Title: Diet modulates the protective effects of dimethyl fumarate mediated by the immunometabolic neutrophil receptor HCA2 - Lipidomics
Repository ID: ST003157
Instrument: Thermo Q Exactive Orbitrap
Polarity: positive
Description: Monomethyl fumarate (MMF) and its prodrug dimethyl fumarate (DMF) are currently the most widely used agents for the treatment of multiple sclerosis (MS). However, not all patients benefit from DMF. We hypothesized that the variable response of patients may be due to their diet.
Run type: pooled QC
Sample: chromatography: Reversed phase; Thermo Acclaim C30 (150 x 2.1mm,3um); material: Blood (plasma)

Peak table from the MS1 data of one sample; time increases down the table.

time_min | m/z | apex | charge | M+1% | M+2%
1.19 | 773.9553 | 1.1e7 | 2 | 79 | -
1.19 | 708.4170 | 5.6e6 | - | - | -
1.21 | 814.9465 | 1.3e7 | 2 | 60 | -
1.21 | 751.9422 | 1.2e7 | 2 | 147 | -
1.21 | 796.4708 | 1.0e7 | - | - | -
1.21 | 543.9847 | 1.0e7 | 3 | 72 | -
1.21 | 872.9987 | 9.9e6 | - | - | -
1.21 | 558.6596 | 9.6e6 | 3 | 84 | -
1.21 | 606.8677 | 9.0e6 | - | - | -
1.21 | 892.5335 | 8.2e6 | - | - | -
1.21 | 573.3354 | 7.8e6 | - | - | -
1.21 | 529.6440 | 7.5e6 | - | - | -
1.21 | 850.9856 | 7.2e6 | 2 | 100 | -
1.21 | 732.4087 | 7.2e6 | - | - | -
1.21 | 730.4305 | 6.6e6 | - | - | -
1.21 | 629.3810 | 6.5e6 | - | - | -
1.21 | 795.9687 | 6.4e6 | - | - | -
1.21 | 1150.6737 | 6.1e6 | - | - | -
1.21 | 858.9730 | 6.1e6 | 2 | 99 | -
1.21 | 895.5108 | 6.0e6 | - | - | -
1.21 | 584.8549 | 5.8e6 | - | - | -
1.21 | 593.3347 | 5.4e6 | - | - | -
1.21 | 551.3300 | 4.6e6 | - | - | -
1.21 | 818.4838 | 4.2e6 | - | - | -
1.21 | 880.9864 | 3.8e6 | 2 | 74 | -
1.21 | 939.5374 | 3.2e6 | - | - | -
1.25 | 770.9206 | 1.3e7 | 2 | 73 | -
1.25 | 806.9605 | 1.2e7 | 2 | 90 | -
1.25 | 792.9333 | 1.1e7 | 1 | 30 | -
1.25 | 726.8947 | 1.1e7 | 2 | 96 | -
1.25 | 682.8690 | 1.0e7 | 2 | 56 | -
1.25 | 748.9075 | 1.0e7 | 2 | 105 | -
1.25 | 652.8690 | 7.9e6 | 2 | 63 | -
1.25 | 481.2584 | 7.8e6 | - | - | -
1.25 | 828.9724 | 7.3e6 | 2 | 114 | -
1.25 | 630.8564 | 7.2e6 | 2 | 62 | -
1.25 | 589.3078 | 7.0e6 | - | - | -
1.25 | 608.8425 | 6.9e6 | - | - | -
1.25 | 704.8814 | 6.4e6 | 2 | 134 | -
1.25 | 525.2844 | 5.8e6 | - | - | -
1.25 | 873.4614 | 5.6e6 | - | - | -
1.25 | 588.0101 | 5.5e6 | 3 | 155 | -
1.25 | 437.2323 | 5.2e6 | - | - | -
1.25 | 985.5415 | 5.0e6 | - | - | -
1.25 | 829.4357 | 4.8e6 | - | - | -
1.25 | 873.5008 | 4.5e6 | - | - | -
1.25 | 798.4494 | 4.2e6 | - | - | -
1.25 | 514.9681 | 3.9e6 | - | - | -
1.25 | 762.4069 | 3.7e6 | - | - | -
1.25 | 710.3958 | 3.7e6 | - | - | -
1.25 | 850.0127 | 3.3e6 | - | - | -
1.25 | 519.9578 | 3.1e6 | - | - | -
1.27 | 935.4745 | 1.3e7 | 2 | 109 | -
1.27 | 971.5146 | 1.2e7 | 2 | 119 | -
1.27 | 1199.6518 | 1.1e7 | 1 | 56 | -
1.27 | 963.5284 | 9.7e6 | - | - | -
1.27 | 649.3067 | 9.3e6 | - | - | -
1.27 | 671.3201 | 8.6e6 | 2 | 97 | -
1.27 | 660.8561 | 7.5e6 | 2 | 59 | -
1.27 | 993.5287 | 7.0e6 | - | - | -
1.27 | 958.4888 | 6.9e6 | - | - | -
1.27 | 1507.8336 | 6.7e6 | 1 | 63 | -
1.27 | 1567.8331 | 6.2e6 | 1 | 87 | -
1.27 | 785.4088 | 5.8e6 | - | - | -
1.27 | 569.3102 | 4.8e6 | - | - | -
1.27 | 845.4072 | 4.7e6 | - | - | -
1.27 | 1595.8854 | 4.6e6 | - | - | -
1.27 | 563.9846 | 4.2e6 | 3 | 126 | -
1.27 | 757.3554 | 4.0e6 | - | - | -
1.27 | 602.6857 | 4.0e6 | - | - | -
1.27 | 585.2837 | 4.0e6 | - | - | -
1.27 | 750.4105 | 3.2e6 | - | - | -
1.27 | 549.6428 | 2.7e6 | - | - | -
1.27 | 607.3690 | 2.4e6 | - | - | -
1.30 | 1479.7823 | 1.3e7 | 1 | 54 | -
1.30 | 1243.6786 | 1.3e7 | 1 | 58 | -
1.30 | 1419.7822 | 1.2e7 | 1 | 66 | 31
1.30 | 1331.7293 | 1.2e7 | 1 | 67 | 36
1.30 | 1347.7040 | 1.2e7 | 1 | 99 | -
1.30 | 1463.8072 | 1.2e7 | 1 | 56 | 28
1.30 | 1435.7566 | 1.1e7 | 1 | 59 | 52
1.30 | 1171.5989 | 1.1e7 | 1 | 38 | -
1.30 | 619.3077 | 1.1e7 | 2 | 77 | -
1.30 | 1523.8083 | 9.6e6 | 1 | 86 | 42
1.30 | 1155.6259 | 9.3e6 | 1 | 58 | -
1.30 | 836.9595 | 8.0e6 | 2 | 81 | -
1.30 | 1551.8618 | 7.0e6 | 1 | 60 | -
1.30 | 980.0034 | 6.7e6 | - | - | -
1.30 | 567.2944 | 6.0e6 | - | - | -
1.30 | 1611.8557 | 5.4e6 | 1 | 72 | -
1.30 | 964.0284 | 5.0e6 | - | - | -
1.30 | 1083.5480 | 4.8e6 | - | - | -
1.30 | 801.3821 | 4.4e6 | - | - | -
1.30 | 719.9105 | 4.2e6 | - | - | -
1.30 | 541.2583 | 3.9e6 | - | - | -
1.30 | 917.4858 | 3.7e6 | - | - | -
1.30 | 669.3052 | 3.6e6 | - | - | -
1.30 | 305.1546 | 3.5e6 | - | - | -
1.30 | 736.4272 | 2.8e6 | - | - | -
1.34 | 1111.5999 | 8.2e6 | 1 | 49 | -
1.34 | 793.4357 | 8.1e6 | - | - | -
1.34 | 638.8428 | 6.1e6 | - | - | -
1.34 | 727.8980 | 6.0e6 | - | - | -
1.38 | 337.0591 | 3.8e6 | - | - | -
1.38 | 1195.7016 | 2.3e6 | - | - | -
1.42 | 315.0773 | 7.1e6 | - | - | -
1.42 | 331.0422 | 5.0e6 | - | - | -
1.42 | 353.0238 | 2.3e6 | - | - | -
1.42 | 1106.6456 | 2.3e6 | - | - | -
1.42 | 528.3258 | 2.1e6 | - | - | -
1.42 | 498.3066 | 2.1e6 | - | - | -
1.42 | 1327.7793 | 1.6e6 | - | - | -
1.42 | 253.0984 | 1.5e6 | - | - | -
1.48 | 293.0956 | 3.2e6 | - | - | -
1.48 | 471.1849 | 2.4e6 | 1 | 27 | -
1.48 | 302.0173 | 1.0e6 | - | - | -
1.53 | 443.2372 | 2.9e6 | 1 | 22 | -
1.53 | 864.5470 | 9.9e5 | - | - | -
1.53 | 798.5078 | 6.4e5 | 1 | 31 | -
1.53 | 387.2712 | 6.4e5 | - | - | -
1.53 | 886.5588 | 5.9e5 | 2 | 93 | -
1.53 | 602.2028 | 4.2e5 | - | - | -
1.53 | 349.0151 | 3.2e5 | - | - | -
1.56 | 427.2635 | 6.4e6 | 1 | 27 | -
1.56 | 504.1684 | 6.4e6 | 1 | 27 | 33
1.56 | 490.1937 | 2.5e6 | 1 | 26 | 66
1.56 | 321.2401 | 1.4e6 | 1 | 20 | -
1.56 | 467.2694 | 1.3e6 | 1 | 34 | 15
1.56 | 495.1489 | 1.3e6 | - | - | -
1.56 | 250.1758 | 9.8e5 | - | - | -
1.56 | 842.5336 | 8.0e5 | - | - | -
1.56 | 497.1458 | 7.0e5 | - | - | -
1.56 | 295.2247 | 6.7e5 | - | - | -
1.56 | 511.1227 | 6.7e5 | - | - | -
1.56 | 820.5210 | 5.4e5 | - | - | -
1.56 | 909.0752 | 5.0e5 | - | - | -
1.56 | 513.1200 | 4.6e5 | - | - | -
1.56 | 456.3289 | 4.3e5 | - | - | -
1.56 | 310.2329 | 4.0e5 | - | - | -
1.56 | 277.2143 | 3.5e5 | - | - | -
1.56 | 361.2324 | 3.3e5 | - | - | -
1.56 | 372.1292 | 2.4e5 | - | - | -
1.59 | 501.2859 | 2.3e6 | 1 | 33 | -
1.59 | 302.1477 | 2.2e6 | 1 | 18 | -
1.59 | 512.3313 | 2.1e6 | 1 | 28 | -
1.59 | 389.1547 | 1.2e6 | 1 | 20 | -
1.59 | 350.1474 | 1.1e6 | - | - | -
1.59 | 464.2798 | 9.0e5 | 1 | 34 | -
1.59 | 369.2011 | 7.1e5 | - | - | -
1.59 | 279.0919 | 6.7e5 | - | - | -
1.59 | 536.3316 | 6.5e5 | - | - | -
1.59 | 405.1282 | 5.9e5 | - | - | -
1.59 | 500.3005 | 4.6e5 | - | - | -
1.59 | 552.3257 | 4.1e5 | - | - | -
1.59 | 439.2748 | 3.5e5 | - | - | -
1.59 | 482.2906 | 3.3e5 | - | - | -
1.59 | 771.4809 | 3.3e5 | - | - | -
1.59 | 500.1760 | 3.1e5 | - | - | -
1.59 | 531.1254 | 2.8e5 | - | - | -
1.59 | 695.0939 | 2.6e5 | - | - | -
1.59 | 781.3311 | 2.4e5 | - | - | -
1.62 | 289.1050 | 1.2e6 | - | - | -
1.62 | 335.1466 | 6.3e5 | - | - | -
1.62 | 589.1482 | 4.9e5 | - | - | -
1.62 | 871.3353 | 4.3e5 | - | - | -
1.62 | 518.3209 | 3.4e5 | - | - | -
1.65 | 582.1959 | 2.8e6 | 1 | 25 | 90
1.65 | 353.2273 | 1.9e6 | - | - | -
1.65 | 605.1222 | 7.7e5 | 1 | 30 | 25
1.65 | 603.1249 | 7.6e5 | - | - | -
1.65 | 587.1515 | 6.0e5 | - | - | -
1.65 | 301.0960 | 4.9e5 | - | - | -
1.65 | 534.3136 | 4.3e5 | - | - | -
1.65 | 754.4767 | 4.1e5 | 1 | 48 | -
1.65 | 620.1693 | 3.5e5 | - | - | -
1.65 | 264.1940 | 3.5e5 | - | - | -
1.65 | 558.3135 | 2.4e5 | - | - | -
1.69 | 316.1634 | 2.4e6 | 1 | 19 | -
1.69 | 586.1900 | 6.5e5 | 1 | 27 | -
1.69 | 538.3473 | 5.4e5 | 1 | 32 | -
1.69 | 368.2771 | 4.7e5 | - | - | -
1.69 | 734.3854 | 3.3e5 | 1 | 55 | -
1.69 | 704.0419 | 3.2e5 | - | - | -
1.69 | 303.1206 | 2.8e5 | - | - | -
1.69 | 338.1450 | 2.5e5 | - | - | -
1.69 | 877.5545 | 2.5e5 | 2 | 105 | -
1.73 | 761.3228 | 4.4e5 | 1 | 73 | 53
1.73 | 435.2115 | 4.0e5 | - | - | -
1.73 | 542.3196 | 3.4e5 | - | - | -
1.73 | 381.2489 | 2.4e5 | - | - | -
1.73 | 419.2379 | 2.4e5 | - | - | -
1.76 | 344.2772 | 2.7e6 | 1 | 17 | -
1.76 | 409.2534 | 2.3e6 | 1 | 18 | -
1.76 | 425.2272 | 1.7e6 | 1 | 21 | -
1.76 | 379.1281 | 1.4e6 | 1 | 26 | -
1.76 | 343.2933 | 6.6e5 | - | - | -
1.76 | 365.2750 | 4.8e5 | - | - | -
1.76 | 905.2305 | 3.1e5 | - | - | -
1.76 | 611.3135 | 2.4e5 | - | - | -
1.79 | 462.2559 | 3.7e6 | 1 | 22 | -
